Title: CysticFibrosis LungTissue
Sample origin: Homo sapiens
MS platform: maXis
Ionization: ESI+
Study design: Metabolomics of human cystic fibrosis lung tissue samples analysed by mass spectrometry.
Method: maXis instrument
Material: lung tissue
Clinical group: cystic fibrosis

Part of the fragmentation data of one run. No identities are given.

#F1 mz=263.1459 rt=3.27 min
Small (0-20%):
176.8931; 170.0214; 142.9461; 136.0471; 133.0816; 115.0502
Large (20-100%):
132.0761

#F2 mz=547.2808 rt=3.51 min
Small (0-20%):
543.8437; 504.2628; 494.2800; 469.4594; 457.0942; 455.1615; 419.1465; 417.1475; 378.7807; 353.7757; 328.6531; 326.0679; 324.1860; 317.0559; 293.1317; 291.0468; 283.1400; 275.0200; 264.0928; 256.0816; 227.0103; 220.0834; 215.1226; 204.1313; 186.1264; 186.0880; 172.1007; 171.0697; 169.0590; 164.0897; 130.0970; 130.0786; 126.0878; 115.0802; 113.0975
Large (20-100%):
547.2844

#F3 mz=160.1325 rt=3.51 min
Small (0-20%):
131.0600; 127.0087; 107.0020
Large (20-100%):
160.1335; 130.0490; 116.0740

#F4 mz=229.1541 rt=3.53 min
Small (0-20%):
227.0876; 213.1531; 198.9794; 196.0552; 190.0147; 187.1076; 183.1092; 171.0721; 155.0826; 153.0217; 152.9503; 152.0567; 150.0518; 142.0866; 139.9805; 132.0783; 127.0855; 127.0284; 116.0676; 114.0893; 114.0551; 100.0754; 98.0623; 93.0429
Large (20-100%):
229.1542; 186.1050

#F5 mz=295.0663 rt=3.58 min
Small (0-20%):
293.0909; 257.2628; 253.1561; 253.0035; 250.9629; 250.0909; 243.0043; 234.9917; 234.9529; 224.9964; 217.9694; 217.0678; 216.9756; 214.9472; 206.9855; 200.9578; 198.9685; 189.9928; 176.9945; 168.9472; 166.9723; 163.9937; 161.0041; 160.0282; 152.0200; 138.9522; 137.0490; 136.9303; 136.0767; 129.0399; 104.8740
Large (20-100%):
159.0280

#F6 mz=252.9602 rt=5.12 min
Small (0-20%):
236.9482; 235.9506; 228.9901; 225.0118; 218.9343; 215.0165; 210.9890; 207.0018; 200.9341; 199.9295; 198.9682; 196.9397; 192.9737; 191.9585; 182.9321; 181.9763; 180.9863; 180.9169; 179.0063; 177.9891; 174.9661; 168.9227; 166.9779; 156.9724; 138.9640; 134.9786; 134.9440; 128.9852; 120.9515; 110.9756; 109.9757; 109.1245
Large (20-100%):
234.9484; 216.9408; 198.9292; 162.9716

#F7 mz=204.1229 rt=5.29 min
Small (0-20%):
196.9836; 194.9075; 184.9607; 182.9747; 181.9469; 174.9832; 173.0430; 164.9751; 162.9681; 161.0024; 156.9738; 154.0146; 152.9408; 146.9693; 145.9552; 144.1019; 142.0317; 139.9972; 138.9577; 133.0083; 130.0048; 129.0997; 129.0807; 128.9852; 124.0420; 121.9924; 120.9546; 116.9341; 114.9912; 110.9765; 100.9935; 96.9937; 93.0909; 85.0274
Large (20-100%):
204.1230; 145.0465

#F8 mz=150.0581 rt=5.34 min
Small (0-20%):
148.0396; 146.9914; 135.0292; 134.0332; 132.0155; 131.0162; 128.9865; 128.0185; 119.0183; 110.9771; 110.0080; 106.0480; 105.0529; 104.9983; 102.0537
Large (20-100%):
150.0565; 133.0320; 104.0524

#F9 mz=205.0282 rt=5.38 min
Small (0-20%):
205.0278; 187.0152; 179.0132; 177.0332; 169.0085; 161.0024; 159.0228; 158.0373; 157.0261; 153.0341; 151.0177; 149.0419; 148.0015; 143.9958; 142.9874; 141.0458; 140.0229; 139.0259; 135.0118; 134.9784; 134.0154; 123.0256; 118.9626; 118.0148; 115.9912; 114.9675; 112.9718; 110.9493; 108.0225; 105.0153; 105.0020; 100.9835; 98.9986
Large (20-100%):
133.0075; 114.9967; 113.0191

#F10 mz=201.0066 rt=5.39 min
Small (0-20%):
195.0240; 193.0109; 175.0520; 170.0123; 165.0040; 164.0389; 161.0004; 157.0344; 156.0303; 153.9923; 147.0343; 146.9982; 145.0156; 141.0317; 130.0020; 124.0553; 122.9837; 121.0126; 113.0222; 111.9788; 109.9902; 100.9897; 92.9413; 82.1159; 45.0274
Large (20-100%):
201.0062; 191.0248; 173.0118; 155.0307; 155.0010; 132.0248; 128.9861; 128.0222; 119.0176; 110.9748; 110.0125

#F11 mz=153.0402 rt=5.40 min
Small (0-20%):
145.0163; 136.0141; 132.0154; 111.9799; 111.0506; 110.0353; 105.0208; 100.9908
Large (20-100%):
153.0407; 146.9970; 128.9852; 128.0238; 119.0189; 110.9749; 110.0122

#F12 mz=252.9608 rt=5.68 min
Small (0-20%):
239.9411; 236.9470; 235.9607; 235.9366; 227.9553; 218.9418; 217.9384; 214.9522; 214.9182; 214.0086; 212.9218; 211.9018; 209.9465; 203.9158; 200.9297; 199.9306; 195.9123; 194.9070; 185.8990; 182.9363; 180.9155; 167.9953; 167.9296; 156.9753; 155.9502; 140.9200; 138.9197; 98.9747
Large (20-100%):
234.9498; 216.9410; 198.9296

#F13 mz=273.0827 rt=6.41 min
Small (0-20%):
270.9920; 261.9103; 260.9173; 257.9655; 252.9623; 245.0365; 244.9379; 235.9052; 232.9407; 216.9715; 214.9178; 208.9830; 203.9043; 198.9323; 180.9480; 177.8936; 175.0118; 174.9852; 154.9460; 129.1033
Large (20-100%):
234.9534; 216.9425; 137.0456

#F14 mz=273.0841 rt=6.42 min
Small (0-20%):
260.9180; 257.9705; 254.9227; 253.0140; 250.9527; 243.9048; 242.9014; 233.8980; 231.8984; 230.9306; 230.8805; 224.8990; 221.9290; 221.0018; 214.9219; 205.9338; 190.9152; 180.9367; 177.0068; 136.9268; 119.0392
Large (20-100%):
234.9506; 216.9388; 198.9361; 137.0457

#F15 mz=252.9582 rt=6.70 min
Small (0-20%):
236.9509; 235.9481; 232.9289; 231.9618; 228.9486; 227.9432; 221.9162; 217.9385; 215.0446; 214.9470; 214.9104; 213.9983; 212.9652; 212.9147; 203.9160; 200.9223; 199.9296; 194.9200; 192.9427; 180.9202; 176.9019; 167.9944; 163.9653; 155.9625; 154.9428; 140.9142; 139.9962; 134.9419; 129.1124; 121.9913; 80.9652
Large (20-100%):
252.9621; 234.9505; 218.9364; 216.9389; 198.9292

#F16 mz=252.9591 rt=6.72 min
Small (0-20%):
248.9420; 236.9517; 235.9532; 232.0239; 230.9268; 229.9195; 223.9271; 218.9508; 217.9351; 216.9803; 213.9135; 203.9415; 203.9139; 199.9273; 194.9057; 185.9055; 183.9072; 182.9372; 180.9182; 176.9044; 172.9098; 167.9966; 166.9624; 164.9260; 163.9576; 158.9302; 145.9557; 144.9566; 140.0068; 137.9436; 135.9067; 115.9635
Large (20-100%):
252.9610; 234.9505; 216.9412; 198.9305

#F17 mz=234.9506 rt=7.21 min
Small (0-20%):
223.9312; 222.9432; 221.9265; 218.9351; 217.9323; 214.9227; 214.0030; 213.9403; 212.9519; 212.7677; 208.9290; 200.9278; 199.9266; 197.9557; 194.9506; 191.9382; 191.9184; 186.9024; 185.2007; 183.9534; 180.9210; 177.9056; 174.9241; 170.9225; 168.9207; 164.9302; 158.9259; 150.9460; 138.9570; 134.9411; 133.9089; 112.9180; 88.9525
Large (20-100%):
234.9513; 216.9385; 198.9311

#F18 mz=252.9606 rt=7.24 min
Small (0-20%):
252.9595; 248.9313; 239.9299; 236.9411; 235.9432; 232.9277; 230.9315; 227.9553; 222.9227; 218.9407; 217.9414; 213.9316; 213.9062; 212.9189; 210.9197; 208.9274; 203.9109; 200.9426; 199.9273; 195.9072; 193.1713; 185.9068; 179.1024; 176.8978; 173.9964; 164.9800; 164.9294; 158.9328; 145.9517; 138.9571; 127.9382
Large (20-100%):
234.9512; 216.9393; 198.9290

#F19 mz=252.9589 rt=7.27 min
Small (0-20%):
252.9621; 236.9909; 236.9452; 235.9515; 231.9264; 230.9251; 226.9360; 222.9216; 221.9314; 220.9128; 218.9394; 217.9418; 214.9638; 214.9171; 213.9310; 212.9203; 210.9773; 204.9269; 200.9281; 199.9306; 194.9041; 191.9438; 190.9343; 185.8992; 176.9026; 172.9592; 165.0592; 164.9236; 163.9630; 158.9294; 157.9176; 154.9592; 145.9566
Large (20-100%):
234.9521; 216.9412; 198.9303

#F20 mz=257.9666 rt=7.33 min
Small (0-20%):
235.9474; 232.9266; 230.9337; 218.9409; 217.9356; 214.9176; 208.9245; 202.9301; 200.9292; 196.9171; 196.8963; 195.8964; 188.0551; 185.9045; 182.9771; 180.9183; 178.9360; 176.9369; 174.9938; 172.9680; 170.9373; 161.9604; 156.9309; 134.9428; 133.9814; 116.9266; 115.9676; 106.9590; 97.9610
Large (20-100%):
234.9497; 216.9397; 212.9177; 198.9309; 194.9111; 158.9273; 140.9155

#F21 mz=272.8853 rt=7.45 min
Small (0-20%):
264.3163; 260.9154; 256.2278; 254.8725; 252.9561; 251.9059; 248.9429; 242.9078; 239.9268; 236.9656; 233.9280; 230.9298; 225.9049; 224.8939; 214.9177; 213.9384; 212.9205; 209.0021; 208.9302; 206.8834; 205.9223; 199.9262; 194.9138; 192.8951; 185.9051; 177.9115; 176.8949; 176.0039; 174.9841; 158.9277; 142.0495; 131.0003; 105.9867
Large (20-100%):
234.9509; 216.9396; 198.9307

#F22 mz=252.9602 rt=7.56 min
Small (0-20%):
252.9597; 236.9894; 236.9448; 231.9219; 230.9296; 221.9244; 212.9205; 211.9076; 210.0422; 209.9453; 203.9131; 202.8896; 201.8912; 200.9332; 196.0055; 195.9145; 194.9023; 190.9919; 183.8992; 181.9197; 180.9220; 177.9204; 174.9906; 174.9312; 172.9647; 155.9203; 155.0230; 154.9578; 147.9834; 145.9478; 140.9210; 133.9169; 69.9577
Large (20-100%):
234.9503; 216.9405; 198.9292

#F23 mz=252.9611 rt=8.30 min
Small (0-20%):
248.9406; 240.9249; 236.9528; 235.9407; 232.9294; 230.9318; 221.9273; 218.9320; 217.9453; 214.9176; 212.9268; 211.9513; 205.9169; 203.9185; 200.9227; 195.9142; 194.9075; 185.9030; 180.9241; 176.9016; 157.9678; 156.9674; 154.9552; 145.9570; 142.9651; 140.9153; 138.9684; 134.9388; 127.9410
Large (20-100%):
252.9603; 234.9507; 216.9389; 198.9301

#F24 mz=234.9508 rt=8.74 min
Small (0-20%):
232.9638; 232.0291; 231.9532; 230.9418; 217.9339; 214.9210; 213.9324; 208.9275; 206.9330; 200.9327; 199.9261; 197.9325; 195.9560; 195.9072; 194.9124; 192.9516; 191.9411; 182.9263; 180.9194; 178.9271; 176.9411; 176.9021; 173.9388; 165.9281; 164.9345; 158.9265; 155.9222; 150.9124; 140.9131; 138.9235; 132.9037; 54.0495
Large (20-100%):
234.9517; 218.9378; 216.9413; 198.9318

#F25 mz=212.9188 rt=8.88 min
Small (0-20%):
200.9440; 191.9428; 184.9782; 179.8935; 174.9889; 172.9962; 172.9658; 171.9977; 164.9603; 163.9857; 157.9202; 155.9601; 152.9508; 142.9862; 140.9398; 136.9468; 120.9705; 118.9374; 117.9603; 116.9654; 102.9591; 59.0766
Large (20-100%):
212.9214; 194.9108; 173.9247; 163.9606; 154.9586; 133.9807; 127.9447; 125.9823; 124.9735; 115.9684; 107.9632; 106.9643; 97.9574; 88.9512

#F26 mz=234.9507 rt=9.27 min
Small (0-20%):
232.9293; 230.9387; 227.2625; 218.9457; 218.8943; 217.9391; 216.9780; 214.9187; 213.9359; 208.9223; 200.9273; 196.9438; 196.9179; 196.8917; 195.9115; 193.9513; 193.1161; 191.9396; 186.9200; 185.8990; 183.9531; 181.9253; 180.9214; 178.9299; 174.9935; 169.9400; 167.9456; 158.9736; 140.9170; 134.9391; 116.9339; 105.9540
Large (20-100%):
234.9520; 216.9436; 199.9317; 198.9324

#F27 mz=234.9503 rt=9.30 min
Small (0-20%):
230.9277; 221.9273; 218.9315; 217.9419; 214.9304; 213.9211; 212.9606; 212.9169; 208.9292; 200.9303; 199.9280; 196.9425; 195.9106; 188.9587; 183.9133; 180.9210; 176.8937; 169.1090; 168.9306; 167.9151; 166.9588; 164.9251; 160.9171; 156.9348; 152.9541; 150.9572; 148.9644; 146.9183; 140.9142; 134.9419; 134.9232; 125.9364; 119.0235
Large (20-100%):
234.9518; 216.9406; 198.9305

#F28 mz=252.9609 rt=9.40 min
Small (0-20%):
248.9368; 239.9398; 236.9531; 235.9494; 232.9239; 230.9296; 229.9256; 228.9319; 220.9109; 218.9359; 217.9436; 214.9207; 213.9134; 212.9231; 212.8173; 211.9568; 210.9496; 210.9306; 208.9268; 202.9416; 200.9301; 199.9299; 198.9862; 194.9071; 185.9267; 185.9018; 180.9196; 176.8987; 163.9643; 145.9535; 140.9143; 133.9827; 118.9324
Large (20-100%):
234.9508; 216.9405; 198.9312

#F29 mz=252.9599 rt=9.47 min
Small (0-20%):
249.9188; 241.9046; 236.9516; 235.9505; 230.9249; 227.9636; 221.9174; 218.9382; 217.9464; 214.9175; 212.9134; 200.9235; 199.9307; 194.9174; 185.9048; 174.9368; 172.9075; 170.9628; 169.1481; 164.9621; 164.9286; 163.9628; 158.9244; 156.9713; 156.9475; 154.9638; 154.9440; 145.9538; 143.9963; 140.9139; 138.9603; 117.9417; 88.9538
Large (20-100%):
234.9523; 216.9406; 198.9322

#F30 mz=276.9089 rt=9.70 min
Small (0-20%):
258.9525; 258.9217; 257.9707; 252.9193; 248.9438; 236.9491; 235.9477; 230.9485; 230.9264; 226.8789; 222.9286; 217.9403; 212.9121; 209.1010; 208.9245; 200.9255; 199.9396; 198.9600; 196.9152; 196.8804; 194.9109; 186.0052; 180.9460; 166.0798; 162.9356; 159.0838; 155.9227; 150.0218; 135.9458; 134.9400; 117.0988; 110.9703; 103.1184
Large (20-100%):
234.9528; 216.9427; 198.9305

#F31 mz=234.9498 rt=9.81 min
Small (0-20%):
231.9242; 217.9402; 213.9758; 213.9212; 212.9128; 208.9221; 205.9477; 203.9144; 200.9396; 199.9337; 196.9464; 196.9185; 195.9184; 194.9519; 183.9388; 178.9225; 177.9096; 176.9548; 176.8959; 173.9291; 168.9835; 160.9056; 158.9268; 156.9247; 155.9126; 152.9505; 147.9373; 140.9192; 134.9439; 127.1029; 116.9288; 87.9951
Large (20-100%):
234.9511; 216.9390; 198.9296; 180.9203

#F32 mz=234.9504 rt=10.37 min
Small (0-20%):
232.9273; 231.9354; 230.9269; 223.9271; 221.9255; 218.9301; 214.9197; 204.9556; 194.9075; 191.9382; 189.9700; 187.9560; 187.0615; 182.9337; 178.9215; 173.9198; 166.9302; 164.9210; 161.9173; 160.9115; 158.9331; 156.9198; 155.9204; 150.9648; 150.9193; 144.9638; 140.9176; 134.9426; 127.0089
Large (20-100%):
234.9500; 217.9327; 216.9382; 208.9281; 199.9274; 198.9289; 180.9173

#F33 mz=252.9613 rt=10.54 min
Small (0-20%):
239.9431; 236.9424; 236.0029; 232.9739; 230.9328; 217.9387; 214.9204; 212.9167; 208.9629; 208.9272; 195.9148; 194.9450; 194.9096; 193.8902; 192.9363; 186.9293; 183.9097; 183.0066; 182.9270; 180.9140; 172.9687; 164.9977; 164.9609; 154.9563; 153.9134; 145.9515; 142.9885; 140.9160; 134.9466; 118.9648
Large (20-100%):
235.9471; 234.9488; 216.9402; 200.9291; 199.9280; 198.9295

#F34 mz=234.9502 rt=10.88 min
Small (0-20%):
231.9491; 230.9276; 223.9212; 222.9280; 221.9259; 218.9384; 217.9329; 213.9361; 212.9157; 204.9962; 204.9318; 200.9280; 199.9335; 196.9402; 196.9069; 195.9152; 194.9538; 192.9531; 191.9336; 190.9700; 189.9137; 186.9213; 183.9558; 182.9130; 177.9146; 176.8992; 164.9278; 161.9553; 158.9280; 152.9440; 138.9619; 133.9882
Large (20-100%):
234.9507; 216.9395; 198.9306; 180.9204

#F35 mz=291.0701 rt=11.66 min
Small (0-20%):
279.8682; 263.9110; 254.9096; 252.9126; 250.8777; 249.9089; 247.9207; 234.9450; 230.9349; 226.1521; 225.0768; 223.8739; 212.9199; 204.9021; 202.9249; 198.9321; 198.0061; 195.8997; 184.9452; 181.0230; 173.0694; 168.9295; 167.9012; 160.0365; 157.9324; 156.0843; 154.0671; 146.0573; 129.1101; 126.0986; 125.9380; 116.9288; 114.0389; 110.0649
Large (20-100%):
291.0698; 159.0274

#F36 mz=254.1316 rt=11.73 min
Small (0-20%):
248.9470; 236.9473; 235.9456; 214.9175; 212.9174; 196.9108; 194.9052; 194.0041; 191.9973; 191.8833; 185.9094; 176.9037; 167.0061; 159.0364; 158.9285; 156.9736; 154.9439; 149.0277; 138.0611; 138.0214; 129.1037; 126.0742; 122.0575; 120.9530; 120.0800; 108.0432; 104.9627
Large (20-100%):
234.9515; 230.9268; 217.9440; 216.9400; 199.9284; 198.9312; 192.9955; 174.9905; 137.0440

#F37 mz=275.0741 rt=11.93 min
Small (0-20%):
270.9179; 269.9044; 267.0802; 262.9216; 261.9136; 260.9208; 259.9450; 257.9683; 254.9721; 254.9160; 252.9648; 246.9383; 239.9389; 235.9483; 234.8866; 232.9238; 229.9281; 217.0959; 214.9188; 211.9334; 210.9235; 206.9304; 199.9311; 194.9038; 180.9461; 180.9230; 174.9837; 162.9312; 152.9457; 140.9199; 136.0674; 88.0473
Large (20-100%):
234.9508; 216.9396; 198.9316; 159.0268

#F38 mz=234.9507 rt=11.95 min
Small (0-20%):
225.1127; 224.9546; 222.9295; 218.9341; 217.9380; 215.9469; 214.9541; 208.9299; 206.9368; 204.9397; 203.9216; 199.9300; 191.9416; 187.9533; 186.9255; 185.9023; 183.9520; 180.9204; 178.9285; 174.9901; 173.9279; 171.9231; 160.9051; 159.9451; 158.9278; 150.9168; 146.9187; 140.9168; 139.9996; 138.9667; 132.9514; 130.1015; 74.8751
Large (20-100%):
234.9506; 216.9394; 198.9307

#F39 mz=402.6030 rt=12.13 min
Small (0-20%):
384.1313; 377.6750; 366.8729; 361.8873; 352.1846; 352.1286; 351.9889; 346.1263; 341.8434; 319.1101; 310.8739; 296.1724; 254.1332; 243.0621; 217.0840; 198.0554; 188.1260; 184.0945; 176.0912; 175.0072; 173.0726; 171.0624; 155.0785; 155.0475; 154.0330; 143.1181; 140.0706; 130.0446; 122.0572; 116.0561; 102.0379
Large (20-100%):
359.1821; 358.1802; 216.0713; 175.0885; 140.1069

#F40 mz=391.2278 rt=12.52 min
Small (0-20%):
362.3763; 349.9469; 327.1755; 322.3997; 299.1628; 216.1011; 159.1142; 130.1159
Large (20-100%):
391.2311; 385.2244; 362.1947; 320.8523; 314.7142; 300.1942; 280.1314; 244.1218; 214.1611; 213.1593; 202.1275; 186.1663; 186.1185; 185.1639; 157.1791; 141.1046; 129.1015
